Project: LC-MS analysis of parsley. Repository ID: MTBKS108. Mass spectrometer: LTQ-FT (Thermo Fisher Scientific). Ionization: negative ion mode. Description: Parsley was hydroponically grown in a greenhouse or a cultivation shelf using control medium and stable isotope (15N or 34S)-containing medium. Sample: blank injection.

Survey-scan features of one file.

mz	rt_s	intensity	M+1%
325.1501	5946	1.3e3	-
345.4709	5946	1.2e3	-
425.1926	5946	9.8e2	-
1036.8465	5946	7.9e2	-
485.2523	5946	6.8e2	-
502.5010	5949	1.7e3	-
345.4753	5949	1.4e3	-
1032.8442	5949	9.4e2	-
503.2090	5949	9.4e2	-
804.5666	5949	8.5e2	-
480.2805	5949	6.9e2	-
644.9599	5952	7.2e2	-
345.4665	5954	1.3e3	-
394.8233	5954	1.0e3	-
383.2565	5954	7.6e2	-
453.2635	5954	7.3e2	-
517.2249	5957	9.8e2	-
470.2425	5957	7.0e2	-
408.2683	5960	1.8e3	-
440.2861	5960	8.4e2	-
353.2154	5960	7.8e2	-
789.6091	5962	2.3e3	-
468.2352	5962	9.4e2	-
280.9828	5962	7.9e2	-
552.7208	5965	2.3e3	-
1381.7818	5965	2.3e3	-
545.2098	5968	2.0e3	-
1104.8515	5968	1.2e3	-
400.2550	5968	6.8e2	-
253.2537	5971	1.5e3	-
561.3563	5971	1.1e3	-
782.4524	5971	8.0e2	-
408.2679	5973	1.7e3	-
468.2360	5973	1.3e3	-
368.4826	5973	1.2e3	-
446.2424	5973	1.1e3	-
325.1352	5973	9.3e2	-
1305.9581	5973	8.7e2	-
394.8040	5973	8.2e2	-
481.2445	5973	7.3e2	-
715.5372	5976	8.8e2	-
605.1763	5979	1.4e3	-
313.2385	5979	9.3e2	-
424.2733	5979	8.2e2	-
312.2544	5981	2.3e3	-
789.5899	5981	1.9e3	-
398.2578	5981	1.6e3	-
502.4729	5981	1.4e3	-
755.5082	5981	1.1e3	-
368.4908	5984	1.6e3	-
325.1405	5984	1.1e3	-
394.8116	5984	9.0e2	-
470.2162	5987	2.0e3	-
705.4979	5987	1.0e3	-
779.5353	5990	1.2e3	-
225.0618	5990	7.8e2	-
553.4954	5990	6.9e2	-
1032.8474	5992	8.6e2	-
502.5021	5995	1.9e3	-
345.4713	5995	1.8e3	-
517.2238	5995	1.1e3	-
1076.7734	6001	2.1e3	-
780.4623	6001	2.0e3	-
534.1278	6001	1.7e3	-
802.5101	6001	1.5e3	-
844.4603	6001	1.4e3	-
1093.7518	6001	1.4e3	-
1110.7576	6001	1.4e3	-
425.1942	6001	1.3e3	-
298.2466	6001	1.2e3	-
597.3137	6003	1.7e3	-
232.9248	6003	1.2e3	-
828.5750	6003	9.6e2	-
357.2468	6006	2.2e3	-
502.4880	6006	2.1e3	-
724.5289	6006	2.0e3	-
345.4605	6006	1.5e3	-
453.2630	6006	1.2e3	-
517.4716	6006	1.2e3	-
520.8439	6006	9.2e2	-
489.2196	6006	9.1e2	-
352.2855	6008	1.5e3	-
821.1941	6008	1.3e3	-
527.0756	6008	1.3e3	-
707.5135	6008	1.1e3	-
801.5300	6008	1.1e3	-
430.9737	6011	2.7e3	-
659.5294	6011	2.4e3	-
703.5739	6011	1.5e3	-
559.8890	6011	1.5e3	-
471.2598	6011	1.1e3	-
739.5108	6011	1.1e3	-
405.2865	6011	1.0e3	-
502.5118	6014	2.4e3	-
394.8288	6014	1.9e3	-
552.1884	6014	1.7e3	-
532.2497	6014	1.6e3	-
285.0288	6014	1.4e3	-
747.5280	6016	1.9e3	-
425.2019	6016	1.7e3	-
427.2289	6016	1.5e3	-
225.0619	6016	1.4e3	-
353.2150	6016	1.3e3	-
594.9636	6016	1.3e3	-
483.1831	6016	1.3e3	-
298.2471	6016	1.2e3	-
368.5011	6019	2.4e3	-
448.2622	6019	2.2e3	-
520.0904	6019	2.2e3	-
564.7228	6019	1.9e3	-
475.2323	6019	1.7e3	-
960.9705	6019	1.6e3	-
439.1927	6019	1.3e3	-
481.0289	6019	1.2e3	-
798.5353	6019	1.1e3	-
442.2833	6019	1.0e3	-
518.0933	6021	2.5e3	-
794.9510	6021	2.5e3	-
921.2176	6021	2.1e3	-
381.2412	6021	1.8e3	-
1118.8833	6021	1.6e3	-
389.2367	6021	1.6e3	-
425.1879	6021	1.6e3	-
609.2258	6021	1.5e3	-
297.1529	6021	1.3e3	-
449.6626	6021	1.1e3	-
345.4696	6024	2.2e3	-
480.8153	6024	2.2e3	-
1105.0152	6024	2.1e3	-
751.5682	6024	1.8e3	-
516.7280	6024	1.6e3	-
339.1999	6024	1.3e3	-
742.5316	6024	1.3e3	-
1032.8449	6024	1.2e3	-
532.1305	6026	2.2e3	-
442.2834	6026	1.7e3	-
793.5354	6026	1.5e3	-
450.2255	6026	1.5e3	-
744.9540	6026	1.2e3	-
394.9763	6026	1.2e3	-
765.5200	6026	1.0e3	-
395.2391	6029	2.5e3	-
400.2551	6029	2.3e3	-
331.0343	6029	1.9e3	-
449.9441	6029	1.9e3	-
481.3026	6029	1.8e3	-
782.4537	6029	1.8e3	-
801.5287	6029	1.7e3	-
427.2103	6029	1.5e3	-
439.2191	6029	1.5e3	-
463.2921	6029	1.2e3	-
218.9633	6029	1.1e3	-
724.5157	6029	1.0e3	-
395.2202	6029	9.2e2	-
561.6375	6031	2.5e3	-
994.9400	6031	2.5e3	-
439.2735	6031	2.3e3	-
271.0675	6031	2.1e3	-
500.1590	6031	1.9e3	-
489.1933	6031	1.8e3	-
449.3818	6031	1.8e3	-
926.9518	6031	1.5e3	-
507.2038	6031	1.2e3	-
439.2568	6031	9.4e2	-
591.2152	6034	2.5e3	-
840.1522	6034	2.2e3	-
467.2503	6034	2.2e3	-
383.2569	6034	2.0e3	-
442.2659	6034	2.0e3	-
792.5326	6034	1.8e3	-
749.4296	6034	1.7e3	-
432.2450	6034	1.5e3	-
456.2714	6034	1.5e3	-
501.0165	6034	1.3e3	-
426.2434	6034	1.3e3	-
470.2430	6036	2.4e3	-
742.4744	6036	2.1e3	-
380.9768	6036	1.6e3	-
499.2400	6036	1.4e3	-
471.2918	6036	1.3e3	-
690.8937	6036	1.3e3	-
471.1829	6036	1.3e3	-
483.2920	6036	1.2e3	-
748.5313	6036	1.2e3	-
371.2261	6036	9.8e2	-
330.9797	6039	1.7e3	-
789.4448	6039	1.5e3	-
755.5081	6039	1.4e3	-
251.2503	6039	1.3e3	-
723.5098	6039	1.2e3	-
477.2111	6041	1.8e3	-
1044.9361	6041	1.7e3	-
382.2633	6041	1.3e3	-
844.0947	6044	1.6e3	-
715.5377	6044	1.6e3	-
331.2492	6044	1.5e3	-
427.2292	6044	1.5e3	-
517.4716	6044	1.4e3	-
489.2073	6044	1.1e3	-
482.4270	6047	2.5e3	-
